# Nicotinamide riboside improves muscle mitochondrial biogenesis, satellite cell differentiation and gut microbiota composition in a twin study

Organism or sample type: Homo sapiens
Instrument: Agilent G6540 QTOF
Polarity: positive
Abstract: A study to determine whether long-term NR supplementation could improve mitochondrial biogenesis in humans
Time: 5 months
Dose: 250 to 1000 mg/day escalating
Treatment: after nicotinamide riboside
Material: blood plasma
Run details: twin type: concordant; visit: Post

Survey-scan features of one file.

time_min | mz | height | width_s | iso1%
6.33 | 615.487 | 4.3e2 | 9 | -
6.34 | 435.322 | 5.7e2 | 12 | -
6.34 | 138.055 | 3.8e2 | 4 | -
6.35 | 272.235 | 6.0e2 | 7 | -
6.35 | 142.099 | 3.9e2 | 5 | -
6.36 | 168.124 | 8.5e2 | 8 | -
6.36 | 707.490 | 5.6e2 | 6 | -
6.36 | 198.160 | 5.5e2 | 8 | -
6.37 | 190.119 | 1.9e3 | 2 | -
6.37 | 212.100 | 4.9e2 | 2 | -
6.37 | 451.051 | 4.3e2 | 5 | -
6.39 | 284.296 | 1.4e3 | 23 | -
6.40 | 483.409 | 7.9e2 | 16 | -
6.40 | 280.091 | 6.3e2 | 2 | -
6.40 | 208.135 | 6.3e2 | 12 | -
6.40 | 237.168 | 5.5e2 | 9 | -
6.40 | 239.152 | 5.4e2 | 5 | -
6.40 | 182.985 | 5.2e2 | 10 | -
6.42 | 145.985 | 7.5e2 | 6 | -
6.42 | 152.118 | 4.9e2 | 9 | -
6.42 | 229.200 | 4.4e2 | 6 | -
6.42 | 243.205 | 3.9e2 | 8 | -
6.43 | 824.072 | 2.3e3 | 2 | 32
6.43 | 1082.998 | 7.2e2 | 12 | 41
6.43 | 116.034 | 6.5e2 | 2 | -
6.43 | 823.067 | 6.5e2 | 3 | -
6.43 | 331.052 | 6.4e2 | 4 | -
6.43 | 382.993 | 5.8e2 | 2 | -
6.43 | 428.336 | 5.4e2 | 37 | -
6.43 | 876.015 | 5.3e2 | 4 | -
6.43 | 162.075 | 4.6e2 | 6 | -
6.43 | 1234.017 | 4.0e2 | 4 | -
6.43 | 131.162 | 4.0e2 | 7 | -
6.44 | 1407.024 | 1.2e3 | 6 | 56
6.44 | 716.010 | 9.2e2 | 10 | 45
6.44 | 114.055 | 7.6e2 | 4 | -
6.44 | 712.004 | 6.0e2 | 9 | -
6.44 | 266.223 | 5.7e2 | 8 | -
6.44 | 1404.011 | 5.3e2 | 4 | -
6.45 | 1383.040 | 1.6e3 | 5 | 102
6.45 | 1036.030 | 1.5e3 | 6 | -
6.45 | 1436.955 | 1.4e3 | 4 | 128
6.45 | 1059.009 | 1.3e3 | 7 | -
6.45 | 690.019 | 1.3e3 | 7 | -
6.45 | 132.066 | 1.0e3 | 3 | -
6.45 | 1092.955 | 1.0e3 | 6 | 50
6.45 | 72.081 | 8.6e2 | 7 | -
6.45 | 150.077 | 8.6e2 | 3 | -
6.45 | 1035.028 | 6.0e2 | 6 | -
6.45 | 1071.000 | 4.8e2 | 6 | -
6.45 | 1381.031 | 4.5e2 | 4 | -
6.45 | 1421.990 | 4.1e2 | 5 | -
6.45 | 689.018 | 3.8e2 | 6 | -
6.46 | 345.022 | 2.2e3 | 7 | -
6.46 | 690.026 | 1.1e3 | 5 | -
6.46 | 1405.015 | 1.0e3 | 6 | -
6.46 | 392.285 | 8.8e2 | 12 | -
6.46 | 199.128 | 8.1e2 | 6 | -
6.46 | 527.434 | 7.0e2 | 34 | -
6.46 | 1382.034 | 6.5e2 | 4 | -
6.46 | 303.028 | 6.2e2 | 5 | -
6.46 | 729.972 | 5.5e2 | 9 | -
6.46 | 302.019 | 5.1e2 | 12 | -
6.46 | 1434.948 | 4.9e2 | 5 | 131
6.46 | 703.531 | 4.3e2 | 4 | -
6.46 | 1057.007 | 3.9e2 | 6 | -
6.46 | 141.068 | 3.9e2 | 8 | -
6.46 | 813.089 | 3.8e2 | 5 | -
6.47 | 316.084 | 2.0e3 | 5 | -
6.47 | 1406.019 | 1.4e3 | 6 | -
6.47 | 157.061 | 1.1e3 | 21 | -
6.47 | 787.952 | 1.0e3 | 7 | -
6.47 | 1091.951 | 9.2e2 | 5 | -
6.47 | 1058.010 | 6.7e2 | 9 | -
6.47 | 123.087 | 6.3e2 | 7 | -
6.47 | 1075.979 | 6.0e2 | 7 | 73
6.47 | 757.966 | 4.4e2 | 7 | -
6.48 | 349.021 | 1.1e3 | 7 | -
6.48 | 537.534 | 9.1e2 | 40 | -
6.48 | 308.294 | 9.0e2 | 21 | -
6.48 | 786.954 | 5.8e2 | 5 | -
6.48 | 378.324 | 4.9e2 | 4 | -
6.48 | 383.983 | 3.8e2 | 6 | -
6.49 | 344.014 | 1.0e3 | 9 | -
6.49 | 735.983 | 9.3e2 | 14 | -
6.49 | 516.100 | 5.3e2 | 4 | -
6.49 | 746.948 | 4.3e2 | 5 | -
6.49 | 469.389 | 4.3e2 | 12 | -
6.49 | 468.097 | 4.1e2 | 7 | -
6.49 | 1427.002 | 3.8e2 | 5 | 115
6.50 | 713.003 | 1.3e3 | 7 | -
6.50 | 1081.993 | 1.0e3 | 9 | -
6.50 | 381.987 | 7.9e2 | 10 | -
6.50 | 273.040 | 6.2e2 | 4 | -
6.50 | 162.078 | 5.2e2 | 4 | -
6.50 | 1080.987 | 5.0e2 | 9 | -
6.50 | 155.119 | 4.7e2 | 6 | -
6.50 | 165.111 | 4.2e2 | 9 | -
6.50 | 358.092 | 4.0e2 | 6 | -
6.51 | 288.290 | 1.3e3 | 35 | 29
6.51 | 487.946 | 1.3e3 | 10 | -
6.51 | 232.015 | 6.0e2 | 6 | -
6.51 | 730.973 | 5.6e2 | 6 | -
6.51 | 788.952 | 4.7e2 | 7 | -
6.51 | 789.994 | 4.3e2 | 10 | -
6.51 | 125.070 | 4.0e2 | 9 | -
6.51 | 497.419 | 3.8e2 | 8 | -
6.52 | 367.992 | 2.3e3 | 6 | -
6.52 | 390.982 | 1.2e3 | 14 | -
6.52 | 736.990 | 9.7e2 | 10 | 34
6.52 | 734.983 | 4.5e2 | 13 | -
6.53 | 370.002 | 1.0e3 | 16 | -
6.53 | 288.156 | 8.9e2 | 7 | -
6.53 | 272.234 | 5.1e2 | 6 | -
6.53 | 1084.001 | 4.6e2 | 6 | -
6.53 | 1104.983 | 4.1e2 | 7 | -
6.53 | 139.051 | 4.0e2 | 9 | -
6.54 | 226.181 | 6.3e2 | 9 | -
6.55 | 544.094 | 2.1e3 | 3 | 24
6.55 | 521.105 | 2.0e3 | 3 | -
6.55 | 868.120 | 1.3e3 | 3 | -
6.55 | 867.115 | 1.3e3 | 2 | -
6.55 | 70.065 | 1.2e3 | 3 | -
6.55 | 543.086 | 1.1e3 | 2 | -
6.55 | 890.103 | 1.1e3 | 2 | -
6.55 | 115.087 | 8.5e2 | 3 | -
6.55 | 116.071 | 8.4e2 | 7 | -
6.55 | 889.100 | 7.8e2 | 3 | -
6.55 | 325.203 | 5.4e2 | 8 | -
6.56 | 488.951 | 5.0e2 | 9 | -
6.56 | 157.133 | 4.9e2 | 12 | -
6.56 | 358.370 | 4.7e2 | 4 | -
6.56 | 195.148 | 4.3e2 | 5 | -
6.57 | 264.119 | 2.2e3 | 3 | -
6.57 | 468.090 | 4.3e2 | 15 | -
6.57 | 409.372 | 4.3e2 | 11 | -
6.57 | 114.065 | 4.3e2 | 5 | -
6.58 | 452.394 | 1.2e3 | 24 | -
6.58 | 164.092 | 9.3e2 | 4 | -
6.58 | 244.192 | 8.6e2 | 16 | -
6.58 | 758.967 | 4.3e2 | 12 | -
6.58 | 378.321 | 3.8e2 | 5 | -
6.59 | 312.326 | 7.1e2 | 4 | -
6.59 | 628.502 | 4.9e2 | 4 | -
6.59 | 644.489 | 4.1e2 | 5 | -
6.60 | 266.219 | 4.5e2 | 4 | -
6.61 | 130.159 | 2.0e3 | 144 | -
6.61 | 167.012 | 5.9e2 | 4 | -
6.61 | 182.983 | 5.8e2 | 5 | -
6.61 | 153.102 | 3.9e2 | 7 | -
6.62 | 223.988 | 7.9e2 | 12 | -
6.62 | 225.129 | 6.0e2 | 15 | -
6.62 | 311.314 | 5.2e2 | 15 | -
6.62 | 282.280 | 4.6e2 | 26 | -
6.63 | 377.327 | 6.6e2 | 18 | -
6.63 | 708.507 | 5.6e2 | 40 | -
6.63 | 615.489 | 5.2e2 | 10 | -
6.63 | 197.129 | 4.2e2 | 6 | -
6.64 | 195.185 | 4.7e2 | 3 | -
6.64 | 184.145 | 4.0e2 | 5 | -
6.65 | 125.107 | 1.6e3 | 27 | -
6.65 | 746.964 | 4.1e2 | 8 | -
6.65 | 425.364 | 3.8e2 | 7 | -
6.66 | 389.971 | 1.1e3 | 9 | -
6.66 | 398.978 | 6.2e2 | 5 | -
6.66 | 162.126 | 5.2e2 | 7 | -
6.66 | 155.081 | 3.9e2 | 9 | -
6.67 | 212.144 | 9.4e2 | 4 | -
6.67 | 229.198 | 5.5e2 | 13 | -
6.67 | 384.402 | 5.1e2 | 22 | -
6.67 | 170.128 | 3.8e2 | 23 | -
6.68 | 208.133 | 5.6e2 | 12 | -
6.68 | 724.983 | 4.6e2 | 6 | -
6.69 | 395.356 | 5.8e2 | 16 | -
6.69 | 251.185 | 4.7e2 | 26 | -
6.69 | 409.376 | 4.1e2 | 5 | -
6.70 | 419.997 | 5.9e2 | 18 | -
6.70 | 437.348 | 4.0e2 | 6 | -
6.71 | 226.158 | 7.6e2 | 13 | -
6.71 | 227.177 | 7.4e2 | 10 | -
6.71 | 422.000 | 4.3e2 | 8 | -
6.72 | 145.076 | 5.6e2 | 9 | -
6.72 | 312.361 | 4.3e2 | 9 | -
6.72 | 243.209 | 3.8e2 | 10 | -
6.73 | 563.092 | 1.6e3 | 3 | -
6.73 | 585.073 | 1.1e3 | 4 | -
6.73 | 614.487 | 9.5e2 | 12 | -
6.73 | 261.046 | 8.8e2 | 6 | -
6.73 | 262.140 | 8.3e2 | 4 | -
6.73 | 157.132 | 4.9e2 | 10 | -
6.73 | 300.204 | 3.9e2 | 9 | -
6.74 | 189.087 | 2.1e3 | 3 | -
6.74 | 261.119 | 1.4e3 | 3 | -
6.74 | 255.038 | 1.3e3 | 2 | -
6.74 | 562.084 | 1.1e3 | 2 | -
6.74 | 607.056 | 8.0e2 | 3 | -
6.74 | 595.046 | 8.0e2 | 2 | -
6.74 | 617.028 | 7.8e2 | 2 | -
6.74 | 584.066 | 6.6e2 | 2 | -
6.74 | 213.121 | 5.4e2 | 6 | -
6.74 | 123.055 | 5.3e2 | 9 | -
6.75 | 90.935 | 4.6e2 | 31 | -
6.75 | 198.160 | 4.6e2 | 9 | -
6.75 | 497.424 | 3.9e2 | 9 | -
6.77 | 104.071 | 1.5e3 | 17 | -
6.77 | 416.146 | 6.2e2 | 7 | -
6.77 | 413.265 | 4.9e2 | 10 | -
6.79 | 171.075 | 6.8e2 | 8 | -
6.79 | 103.050 | 5.8e2 | 7 | -
6.79 | 142.097 | 5.7e2 | 10 | -
6.79 | 266.222 | 5.0e2 | 12 | -
6.79 | 333.299 | 3.8e2 | 12 | -
6.80 | 193.142 | 7.4e2 | 9 | -
6.80 | 225.129 | 7.4e2 | 2 | -
6.80 | 557.445 | 4.6e2 | 3 | -
6.81 | 279.158 | 5.0e2 | 8 | -
6.82 | 384.348 | 8.9e2 | 12 | -
6.83 | 212.144 | 5.1e2 | 17 | -
6.83 | 389.975 | 3.9e2 | 12 | -
6.84 | 380.334 | 7.7e2 | 4 | -
6.84 | 212.147 | 5.6e2 | 7 | -
6.85 | 276.195 | 8.1e2 | 8 | -
6.85 | 112.039 | 5.9e2 | 6 | -
6.85 | 239.147 | 5.7e2 | 6 | -
6.85 | 538.537 | 5.3e2 | 8 | -
6.85 | 325.201 | 5.0e2 | 20 | -
6.85 | 165.112 | 4.1e2 | 17 | -
6.86 | 664.456 | 8.0e2 | 28 | -
6.87 | 205.083 | 7.8e2 | 7 | -
6.87 | 357.249 | 7.7e2 | 4 | -
6.87 | 195.186 | 6.8e2 | 8 | -
6.87 | 251.155 | 4.5e2 | 4 | -
6.87 | 114.055 | 4.4e2 | 7 | -
6.87 | 341.898 | 4.4e2 | 5 | -
6.87 | 378.319 | 3.9e2 | 7 | -
6.88 | 336.323 | 8.4e2 | 10 | -
6.88 | 227.175 | 7.8e2 | 9 | -
6.88 | 316.322 | 5.2e2 | 10 | -
6.88 | 382.928 | 4.4e2 | 10 | -
6.88 | 223.217 | 3.9e2 | 9 | -
6.89 | 308.294 | 1.0e3 | 17 | -
6.89 | 162.112 | 5.0e2 | 7 | -
6.89 | 675.674 | 4.7e2 | 36 | -
6.89 | 141.066 | 4.1e2 | 7 | -
6.90 | 125.986 | 5.6e2 | 11 | -
6.90 | 468.966 | 5.0e2 | 4 | -
6.90 | 272.234 | 4.6e2 | 6 | -
6.91 | 157.170 | 7.6e2 | 7 | -
6.91 | 584.472 | 5.3e2 | 23 | -
6.92 | 336.319 | 7.0e2 | 10 | -
6.92 | 171.147 | 4.0e2 | 4 | -
6.93 | 114.091 | 5.1e2 | 9 | -
6.95 | 614.482 | 8.1e2 | 21 | -
6.95 | 134.044 | 5.2e2 | 2 | -
6.95 | 158.963 | 4.6e2 | 12 | -
6.95 | 312.363 | 4.1e2 | 15 | -
6.96 | 211.142 | 5.1e2 | 5 | -
6.96 | 145.076 | 4.9e2 | 10 | -
6.97 | 524.069 | 6.2e2 | 6 | -
6.97 | 112.086 | 4.1e2 | 7 | -
6.97 | 103.050 | 4.0e2 | 10 | -
6.98 | 200.041 | 1.4e3 | 6 | -
6.98 | 373.067 | 1.0e3 | 4 | -
6.98 | 83.060 | 9.7e2 | 3 | -
6.98 | 111.055 | 7.1e2 | 7 | -
6.98 | 377.092 | 5.2e2 | 4 | -
6.98 | 217.998 | 5.1e2 | 5 | -
6.98 | 256.001 | 5.1e2 | 4 | -
6.98 | 387.047 | 4.4e2 | 6 | -
6.98 | 139.051 | 4.2e2 | 21 | -
6.98 | 333.303 | 3.7e2 | 7 | -
6.99 | 502.087 | 1.0e3 | 6 | -
6.99 | 365.066 | 8.0e2 | 4 | -
6.99 | 210.161 | 4.5e2 | 17 | -
7.00 | 130.086 | 1.1e3 | 4 | -
7.00 | 240.029 | 6.0e2 | 6 | -
7.01 | 380.336 | 8.0e2 | 24 | 31
7.01 | 311.313 | 6.3e2 | 13 | -
7.01 | 534.040 | 4.8e2 | 6 | -
7.01 | 267.953 | 4.0e2 | 4 | -
7.02 | 225.131 | 6.6e2 | 11 | -
7.02 | 226.161 | 5.1e2 | 5 | -
7.03 | 162.112 | 4.8e2 | 6 | -
7.03 | 112.039 | 3.9e2 | 6 | -
7.04 | 244.188 | 7.5e2 | 3 | -
7.04 | 413.266 | 4.4e2 | 9 | -
7.04 | 428.335 | 4.3e2 | 11 | -
7.05 | 208.132 | 5.9e2 | 13 | -
7.06 | 364.341 | 7.5e2 | 31 | -
7.06 | 226.159 | 7.1e2 | 14 | -
7.06 | 184.984 | 6.3e2 | 3 | -
7.06 | 395.167 | 4.2e2 | 7 | -
7.07 | 513.418 | 4.9e2 | 14 | -
7.07 | 114.065 | 4.5e2 | 13 | -
7.08 | 571.460 | 4.5e2 | 25 | -
7.09 | 600.468 | 5.7e2 | 10 | -
7.09 | 199.136 | 5.4e2 | 4 | -
7.09 | 145.098 | 3.9e2 | 9 | -
7.10 | 394.165 | 8.7e2 | 53 | -
7.10 | 239.148 | 5.1e2 | 6 | -
7.11 | 137.071 | 6.3e2 | 7 | -
7.11 | 340.349 | 5.6e2 | 5 | -
7.12 | 174.957 | 5.2e2 | 4 | -
7.13 | 565.567 | 5.9e2 | 49 | -
7.13 | 272.232 | 4.5e2 | 14 | -
7.13 | 351.329 | 4.2e2 | 6 | -
7.14 | 349.231 | 1.6e3 | 2 | -
7.14 | 116.070 | 1.1e3 | 4 | -
7.14 | 267.014 | 4.2e2 | 2 | -
7.14 | 521.128 | 3.9e2 | 2 | -
7.15 | 371.212 | 1.6e3 | 2 | -
7.15 | 130.098 | 1.1e3 | 3 | -
7.15 | 139.049 | 4.2e2 | 5 | -
7.15 | 219.084 | 4.1e2 | 4 | -
7.15 | 557.441 | 3.8e2 | 6 | -
7.16 | 276.198 | 6.4e2 | 4 | -
7.16 | 628.500 | 4.7e2 | 10 | -
7.16 | 186.982 | 4.6e2 | 8 | -
7.16 | 316.320 | 4.4e2 | 17 | -
7.16 | 111.054 | 4.3e2 | 5 | -
7.17 | 184.986 | 8.6e2 | 12 | -
7.18 | 195.150 | 4.1e2 | 4 | -
7.18 | 453.396 | 4.0e2 | 10 | -
7.19 | 284.295 | 1.2e3 | 13 | -
7.19 | 395.355 | 6.7e2 | 13 | -
7.20 | 347.017 | 1.1e3 | 5 | -
7.20 | 664.457 | 7.1e2 | 38 | -
7.20 | 237.233 | 6.4e2 | 13 | -
7.20 | 368.997 | 6.2e2 | 9 | -
7.20 | 377.328 | 3.9e2 | 9 | -
7.21 | 123.055 | 4.8e2 | 7 | -
7.21 | 165.112 | 4.6e2 | 13 | -
7.21 | 208.132 | 4.4e2 | 4 | -
7.22 | 244.190 | 6.7e2 | 10 | -
7.24 | 226.178 | 5.3e2 | 3 | -
7.24 | 137.071 | 4.3e2 | 13 | -
7.25 | 239.148 | 7.0e2 | 7 | -
7.25 | 243.288 | 6.0e2 | 19 | -
7.27 | 584.470 | 5.5e2 | 19 | -
7.28 | 584.475 | 7.3e2 | 18 | -
7.28 | 322.285 | 6.0e2 | 20 | -
7.29 | 129.102 | 1.4e3 | 2 | -
7.29 | 347.139 | 1.3e3 | 3 | -
7.29 | 84.081 | 1.2e3 | 2 | -
7.29 | 308.294 | 7.0e2 | 22 | -
7.29 | 157.080 | 6.7e2 | 2 | -
7.29 | 142.097 | 4.6e2 | 18 | -
7.29 | 266.221 | 4.5e2 | 22 | -
7.31 | 377.324 | 4.7e2 | 5 | -
7.31 | 538.537 | 4.7e2 | 15 | -
7.32 | 199.132 | 7.5e2 | 7 | -
7.32 | 142.946 | 3.8e2 | 6 | -
7.34 | 109.076 | 1.0e3 | 18 | -
7.34 | 413.263 | 4.7e2 | 9 | -
7.34 | 157.170 | 4.6e2 | 10 | -
7.34 | 255.003 | 4.4e2 | 2 | -
7.35 | 70.065 | 2.3e3 | 2 | -
7.35 | 182.985 | 1.6e3 | 15 | -
7.35 | 227.175 | 8.8e2 | 33 | -
7.35 | 193.142 | 7.9e2 | 11 | -
7.35 | 174.955 | 4.4e2 | 13 | -
7.36 | 226.159 | 7.0e2 | 13 | -
7.36 | 162.126 | 4.8e2 | 13 | -
7.37 | 384.401 | 5.6e2 | 18 | -
7.37 | 211.086 | 4.1e2 | 6 | -
7.38 | 141.959 | 1.6e3 | 12 | -
7.38 | 212.144 | 6.5e2 | 15 | -
7.38 | 527.158 | 6.0e2 | 4 | -
7.38 | 413.266 | 4.2e2 | 8 | -
7.38 | 287.887 | 4.1e2 | 6 | -
7.38 | 469.392 | 3.9e2 | 26 | -
7.39 | 105.954 | 1.4e3 | 19 | -
7.39 | 172.956 | 6.7e2 | 4 | -
7.39 | 203.063 | 5.7e2 | 7 | -
7.39 | 209.945 | 4.6e2 | 5 | -
7.39 | 165.111 | 4.4e2 | 7 | -
7.40 | 167.013 | 7.4e2 | 12 | -
7.40 | 125.986 | 5.4e2 | 16 | -
7.41 | 90.935 | 5.4e2 | 11 | -
7.41 | 571.460 | 4.0e2 | 5 | -
7.42 | 383.399 | 1.4e3 | 65 | -
7.42 | 384.346 | 1.1e3 | 17 | -
7.42 | 600.467 | 5.2e2 | 10 | -
7.42 | 369.384 | 4.0e2 | 16 | -
7.42 | 282.279 | 4.0e2 | 18 | -
7.43 | 565.565 | 4.5e2 | 20 | -
7.44 | 64.016 | 1.3e3 | 10 | -
7.45 | 556.442 | 9.9e2 | 15 | -
7.45 | 380.337 | 7.0e2 | 4 | -
7.45 | 311.311 | 6.0e2 | 4 | -
7.45 | 708.506 | 6.0e2 | 28 | -
7.45 | 675.674 | 4.8e2 | 31 | -
7.46 | 276.119 | 1.4e3 | 3 | -
7.46 | 658.510 | 4.6e2 | 20 | -
7.46 | 157.133 | 3.8e2 | 16 | -
7.47 | 208.135 | 6.1e2 | 4 | -
7.47 | 131.929 | 5.4e2 | 13 | -
7.48 | 244.191 | 1.1e3 | 2 | -
7.50 | 199.131 | 6.3e2 | 4 | -
7.50 | 229.200 | 4.9e2 | 6 | -
